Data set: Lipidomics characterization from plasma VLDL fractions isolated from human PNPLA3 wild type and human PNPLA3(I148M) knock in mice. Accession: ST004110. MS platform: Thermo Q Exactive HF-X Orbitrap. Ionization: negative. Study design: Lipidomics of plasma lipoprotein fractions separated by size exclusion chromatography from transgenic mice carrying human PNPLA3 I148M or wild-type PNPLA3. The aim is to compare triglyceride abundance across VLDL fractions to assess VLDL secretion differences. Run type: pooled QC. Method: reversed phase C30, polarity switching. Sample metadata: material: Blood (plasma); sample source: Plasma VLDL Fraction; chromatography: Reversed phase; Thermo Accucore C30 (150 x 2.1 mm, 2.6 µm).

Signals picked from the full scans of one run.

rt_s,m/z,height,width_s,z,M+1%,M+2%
953,249.1725,1.2e5,3,-,-,-
955,248.9447,3.6e5,10,-,-,-
956,584.5335,9.6e4,3,-,-,-
959,248.9322,1.1e5,4,-,-,-
959,728.5618,2.3e5,6,1,49,-
962,249.4406,9.3e4,7,-,-,-
962,249.1715,1.2e5,6,-,-,-
962,249.0060,4.0e5,21,-,-,-
963,249.0095,1.4e5,2,-,-,-
963,248.9366,1.8e5,3,-,-,-
966,882.6235,1.1e5,8,-,-,-
967,830.6492,1.9e5,7,-,-,-
969,829.6464,3.6e5,8,-,-,-
969,439.4160,1.9e5,76,-,-,-
970,224.0275,1.1e5,5,-,-,-
970,556.5012,1.1e5,11,-,-,-
970,453.4317,2.1e5,93,-,-,-
970,240.0590,1.8e5,4,-,-,-
970,259.9360,1.6e5,100,-,-,-
970,241.0564,1.3e5,3,-,-,-
970,427.9716,1.2e5,6,-,-,-
970,225.0248,9.4e4,4,-,-,-
971,248.9492,2.8e5,15,-,-,-
971,483.4426,2.5e5,61,-,-,-
971,609.5591,2.0e5,5,-,-,-
971,297.0476,1.4e5,4,-,-,-
971,772.9576,9.0e4,7,-,-,-
971,554.8739,1.7e5,5,-,-,-
971,677.5457,1.1e5,8,1,48,-
971,222.8782,1.0e5,9,-,-,-
971,709.6468,1.0e5,10,-,-,-
971,249.0059,3.8e5,8,-,-,-
971,315.0759,1.2e5,5,-,-,-
971,525.4900,1.0e5,11,-,-,-
971,220.8775,9.9e4,9,-,-,-
972,248.9368,1.5e5,6,-,-,-
974,249.1718,1.0e5,1,-,-,-
976,248.7300,2.0e5,8,-,-,-
977,362.8760,1.3e5,82,-,-,-
977,249.1198,9.1e4,23,-,-,-
977,249.0018,3.2e5,6,-,-,-
978,296.9820,2.0e5,44,-,-,-
978,838.9479,1.4e5,8,-,-,-
978,225.0772,1.0e5,7,-,-,-
979,858.6237,1.5e5,12,1,51,-
980,249.0096,1.6e5,1,-,-,-
980,249.1722,1.0e5,4,-,-,-
982,248.9324,1.2e5,6,-,-,-
982,843.6614,2.3e5,10,1,56,-
984,248.7298,2.0e5,2,-,-,-
984,249.0092,1.6e5,3,-,-,-
984,640.8107,9.2e4,7,-,-,-
986,249.1728,9.8e4,5,-,-,-
988,216.9805,9.0e4,6,-,-,-
989,668.8506,9.4e4,16,-,-,-
994,248.8261,9.4e4,7,-,-,-
995,249.0019,3.7e5,7,-,-,-
995,249.2137,1.6e5,5,-,-,-
996,225.0774,9.3e4,18,-,-,-
997,249.1720,1.1e5,8,-,-,-
997,803.5794,1.4e5,5,1,41,-
997,817.6456,1.4e5,3,-,-,-
998,802.5776,2.5e5,6,-,-,-
999,248.9447,3.1e5,7,-,-,-
1000,225.0822,1.1e5,11,-,-,-
1003,248.7299,2.0e5,7,-,-,-
1004,249.2202,9.3e4,3,-,-,-
1005,248.9369,1.6e5,3,-,-,-
1007,223.0284,3.9e5,5,-,-,-
1008,313.0787,2.8e5,6,1,26,-
1009,805.5961,1.9e5,5,1,37,-
1011,248.7765,9.4e4,8,-,-,-
1011,804.5931,3.6e5,5,-,-,-
1012,249.1728,1.2e5,4,-,-,-
1012,843.6609,1.1e5,9,-,-,-
1013,204.9401,1.0e5,10,-,-,-
1016,778.5766,2.0e5,6,1,47,-
1017,216.9807,1.1e5,7,-,-,-
1017,398.8870,9.3e4,9,-,-,-
1017,225.0874,9.2e4,4,-,-,-
1018,794.9518,1.3e5,8,-,-,-
1018,554.8742,1.4e5,10,-,-,-
1018,770.9619,1.4e5,7,-,-,-
1018,427.9716,1.5e5,7,-,-,-
1018,497.4587,1.4e5,22,-,-,-
1018,288.1402,1.2e5,9,-,-,-
1018,500.9067,1.1e5,9,-,-,-
1019,248.7763,9.0e4,3,-,-,-
1019,925.6646,3.2e5,8,-,-,-
1019,202.9286,2.7e5,9,-,-,-
1019,396.8916,1.9e5,10,-,-,-
1019,454.4356,1.0e5,6,-,-,-
1019,225.0824,9.9e4,9,-,-,-
1019,267.0678,9.0e4,34,-,-,-
1019,522.9110,9.2e4,8,-,-,-
1020,730.5790,1.2e5,5,1,48,-
1020,222.8784,9.9e4,7,-,-,-
1020,458.8949,9.7e4,6,-,-,-
1020,369.1032,9.5e4,9,-,-,-
1020,797.6042,2.3e5,15,-,-,-
1020,359.1081,1.3e5,13,-,-,-
1021,249.1164,1.1e5,25,-,-,-
1021,926.6685,2.1e5,6,1,32,-
1021,249.0099,1.5e5,2,-,-,-
1021,248.8269,1.3e5,14,-,-,-
1021,514.9216,1.2e5,7,-,-,-
1021,249.4402,1.0e5,7,-,-,-
1021,249.0232,1.4e5,39,-,-,-
1021,301.1152,9.6e4,33,-,-,-
1021,355.0871,9.3e4,33,-,-,-
1022,508.8943,9.4e4,9,-,-,-
1022,630.8965,9.0e4,28,-,-,-
1024,249.1201,9.4e4,9,-,-,-
1025,249.0098,1.3e5,5,-,-,-
1025,243.0604,1.2e5,13,-,-,-
1026,693.6531,1.2e5,7,-,-,-
1026,731.6224,1.1e5,26,-,-,-
1026,827.5999,3.0e5,6,-,-,-
1026,983.8411,9.4e4,4,-,-,-
1026,761.6403,9.0e4,5,-,-,-
1027,782.6114,2.1e5,7,1,33,-
1027,828.6025,1.9e5,6,1,46,-
1028,781.6071,3.8e5,7,-,-,-
1028,296.9820,2.0e5,32,-,-,-
1029,780.5933,3.4e5,6,-,-,-
1029,249.1718,1.2e5,3,-,-,-
1030,855.6777,1.4e5,6,-,-,-
1030,248.9440,3.5e5,3,-,-,-
1030,248.8308,9.9e4,14,-,-,-
1031,854.6742,3.1e5,5,-,-,-
1032,899.6492,1.4e5,8,1,56,-
1033,249.2136,1.5e5,19,-,-,-
1034,231.0486,9.1e4,22,-,-,-
1037,313.0787,2.9e5,5,1,20,-
1037,223.0285,3.0e5,5,-,-,-
1039,756.5928,1.6e5,7,-,-,-
1041,757.5952,9.3e4,6,-,-,-
1041,829.6622,1.6e5,5,-,-,-
1041,248.9367,1.4e5,6,-,-,-
1042,828.6589,3.0e5,6,-,-,-
1042,249.0095,1.7e5,5,-,-,-
1043,249.0140,9.8e4,3,-,-,-
1045,225.0850,1.0e5,5,-,-,-
1046,249.0060,3.9e5,44,-,-,-
1046,249.1718,1.0e5,3,-,-,-
1046,249.1165,9.8e4,21,-,-,-
1048,248.9493,3.3e5,14,-,-,-
1049,637.5909,1.1e5,7,-,-,-
1050,248.9369,1.3e5,2,-,-,-
1051,248.9325,9.7e4,3,-,-,-
1051,248.8267,1.1e5,38,-,-,-
1052,756.9453,1.3e5,5,-,-,-
1053,249.1720,1.4e5,3,-,-,-
1054,443.1513,9.5e4,17,-,-,-
1054,248.7731,1.0e5,3,-,-,-
1055,797.6041,3.2e5,6,1,48,-
1055,794.9513,3.0e5,2,-,-,-
1055,248.9364,1.4e5,6,-,-,-
1055,844.9482,1.0e5,5,-,-,-
1056,511.4739,3.8e5,38,-,-,-
1056,288.1402,1.1e5,13,-,-,-
1056,349.8754,1.1e5,7,-,-,-
1056,216.9807,1.0e5,7,-,-,-
1056,458.8947,9.7e4,9,-,-,-
1056,467.4476,3.6e5,14,1,40,-
1056,222.8782,1.2e5,7,-,-,-
1056,731.6227,1.0e5,5,-,-,-
1056,466.9448,9.5e4,10,-,-,-
1056,249.1197,9.3e4,14,-,-,-
1057,275.0345,1.0e5,10,-,-,-
1058,250.9806,1.3e5,105,-,-,-
1058,248.9405,3.7e5,38,-,-,-
1058,512.4772,1.6e5,14,-,-,-
1058,550.8802,1.4e5,8,-,-,-
1058,472.9361,9.6e4,7,-,-,-
1059,983.8403,1.7e5,6,1,67,-
1060,226.9662,2.6e5,233,-,-,-
1061,225.0851,9.5e4,7,-,-,-
1062,239.0596,3.2e5,5,-,-,-
1063,223.0285,1.9e5,6,-,-,-
1064,249.1714,9.3e4,4,-,-,-
1064,313.0787,1.8e5,5,-,-,-
1071,248.8302,1.2e5,18,-,-,-
1071,249.0145,1.0e5,5,-,-,-
1072,262.9896,9.8e4,8,-,-,-
1072,743.5955,9.1e4,36,-,-,-
1073,248.7296,2.1e5,6,-,-,-
1073,250.1609,1.1e5,22,-,-,-
1073,248.9319,9.6e4,4,-,-,-
1073,249.2136,1.7e5,9,-,-,-
1074,247.7939,9.3e4,19,-,-,-
1075,249.4405,9.2e4,2,-,-,-
1075,248.9368,1.6e5,3,-,-,-
1075,210.9159,9.6e4,7,-,-,-
1076,838.9482,1.2e5,11,-,-,-
1076,1079.8596,9.1e4,6,-,-,-
1077,991.9032,9.0e4,6,1,95,-
1077,1080.8634,9.7e4,6,-,-,-
1079,384.9488,1.4e5,30,-,-,-
1079,262.9896,9.6e4,3,-,-,-
